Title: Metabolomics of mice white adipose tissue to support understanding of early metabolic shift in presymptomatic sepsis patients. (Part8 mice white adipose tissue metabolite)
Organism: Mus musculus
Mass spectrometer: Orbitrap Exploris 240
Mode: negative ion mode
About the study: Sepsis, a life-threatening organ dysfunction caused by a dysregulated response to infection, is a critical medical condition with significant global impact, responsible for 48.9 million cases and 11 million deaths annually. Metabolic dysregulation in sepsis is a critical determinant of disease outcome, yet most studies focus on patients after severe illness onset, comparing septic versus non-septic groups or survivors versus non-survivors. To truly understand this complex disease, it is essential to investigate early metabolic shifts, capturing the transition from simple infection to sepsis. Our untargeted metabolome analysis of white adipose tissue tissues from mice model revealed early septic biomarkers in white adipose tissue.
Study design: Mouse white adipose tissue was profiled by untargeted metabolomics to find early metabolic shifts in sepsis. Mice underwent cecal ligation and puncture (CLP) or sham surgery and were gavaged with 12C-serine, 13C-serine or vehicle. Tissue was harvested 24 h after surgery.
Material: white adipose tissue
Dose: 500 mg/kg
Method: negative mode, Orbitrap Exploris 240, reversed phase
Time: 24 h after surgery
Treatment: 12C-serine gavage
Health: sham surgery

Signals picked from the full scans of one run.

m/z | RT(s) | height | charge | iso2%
301.914 | 412 | 9.3e4 | - | -
347.919 | 412 | 7.4e4 | - | -
270.971 | 412 | 6.2e4 | - | -
310.857 | 412 | 5.8e4 | - | -
329.953 | 412 | 3.7e4 | - | -
747.692 | 412 | 2.7e4 | - | -
279.866 | 413 | 4.8e4 | - | -
212.864 | 413 | 2.9e4 | - | -
318.798 | 414 | 8.0e4 | - | -
208.977 | 414 | 2.8e4 | - | -
289.141 | 415 | 1.1e5 | - | -
92.920 | 415 | 8.1e4 | - | -
357.128 | 415 | 7.8e4 | - | -
243.135 | 415 | 5.8e4 | - | -
161.894 | 415 | 3.9e4 | - | -
252.881 | 415 | 2.7e4 | - | -
179.903 | 415 | 3.4e4 | - | -
131.071 | 415 | 3.4e4 | - | -
214.867 | 416 | 7.4e4 | - | -
159.897 | 417 | 8.2e4 | - | -
223.901 | 417 | 7.7e4 | - | -
180.905 | 417 | 3.7e4 | - | -
257.906 | 417 | 3.0e4 | - | -
384.175 | 417 | 5.1e4 | - | -
219.951 | 417 | 4.5e4 | - | -
524.775 | 417 | 4.2e4 | - | -
165.933 | 417 | 3.0e4 | - | -
191.882 | 417 | 2.6e4 | - | -
178.904 | 418 | 4.1e4 | - | -
176.906 | 419 | 3.0e4 | - | -
519.779 | 419 | 2.8e4 | - | -
261.864 | 419 | 3.0e4 | - | -
171.066 | 420 | 8.1e4 | - | -
280.952 | 420 | 7.9e4 | - | -
289.934 | 420 | 7.6e4 | - | -
172.098 | 420 | 4.6e4 | - | -
136.902 | 420 | 4.1e4 | - | -
394.817 | 420 | 3.9e4 | - | -
196.025 | 420 | 2.6e4 | - | -
199.043 | 421 | 5.7e4 | - | -
289.895 | 421 | 4.0e4 | - | -
102.957 | 421 | 3.5e4 | - | -
180.989 | 422 | 1.2e5 | - | -
151.884 | 422 | 8.1e4 | - | -
137.024 | 422 | 3.1e4 | - | -
274.112 | 423 | 1.0e5 | - | -
266.896 | 423 | 2.8e4 | - | -
143.932 | 423 | 2.7e4 | - | -
324.007 | 423 | 5.9e4 | - | -
334.036 | 423 | 5.4e4 | - | -
157.087 | 423 | 4.3e4 | - | -
182.989 | 424 | 9.7e4 | - | -
174.908 | 424 | 2.7e4 | - | -
285.080 | 425 | 5.7e4 | - | -
152.978 | 425 | 5.4e4 | - | -
514.325 | 425 | 5.0e4 | - | -
724.702 | 425 | 3.3e4 | - | -
616.769 | 425 | 2.8e4 | - | -
226.892 | 425 | 7.3e4 | - | -
204.018 | 425 | 3.8e4 | - | -
214.926 | 425 | 2.8e4 | - | -
105.017 | 425 | 2.8e4 | - | -
210.950 | 425 | 2.6e4 | - | -
230.986 | 426 | 1.1e5 | - | -
146.935 | 426 | 3.2e4 | - | -
169.925 | 427 | 1.1e5 | - | -
261.134 | 427 | 1.0e5 | - | -
227.092 | 427 | 6.8e4 | - | -
223.901 | 427 | 6.4e4 | - | -
121.905 | 427 | 3.3e4 | - | -
171.947 | 427 | 2.6e4 | - | -
219.950 | 428 | 5.6e4 | - | -
172.894 | 429 | 3.4e4 | - | -
263.866 | 429 | 2.9e4 | - | -
679.705 | 429 | 2.7e4 | - | -
136.984 | 429 | 3.9e4 | - | -
223.901 | 430 | 5.8e4 | - | -
343.140 | 430 | 4.5e4 | - | -
209.923 | 431 | 3.6e4 | - | -
468.817 | 431 | 3.1e4 | - | -
348.839 | 431 | 2.6e4 | - | -
126.874 | 431 | 2.6e4 | - | -
103.977 | 432 | 2.7e4 | - | -
205.014 | 433 | 4.1e4 | - | -
318.872 | 433 | 2.8e4 | - | -
190.888 | 433 | 2.6e4 | - | -
102.934 | 434 | 5.7e4 | - | -
410.813 | 434 | 2.9e4 | - | -
121.029 | 434 | 6.5e4 | - | -
167.108 | 434 | 6.1e4 | - | -
94.917 | 434 | 3.6e4 | - | -
262.858 | 434 | 3.0e4 | - | -
606.735 | 434 | 2.8e4 | - | -
230.986 | 435 | 3.7e4 | - | -
249.032 | 436 | 1.1e5 | - | -
243.124 | 436 | 5.6e4 | - | -
305.012 | 436 | 2.9e4 | - | -
301.932 | 436 | 1.0e5 | - | -
199.098 | 436 | 4.9e4 | - | -
322.941 | 436 | 4.1e4 | - | -
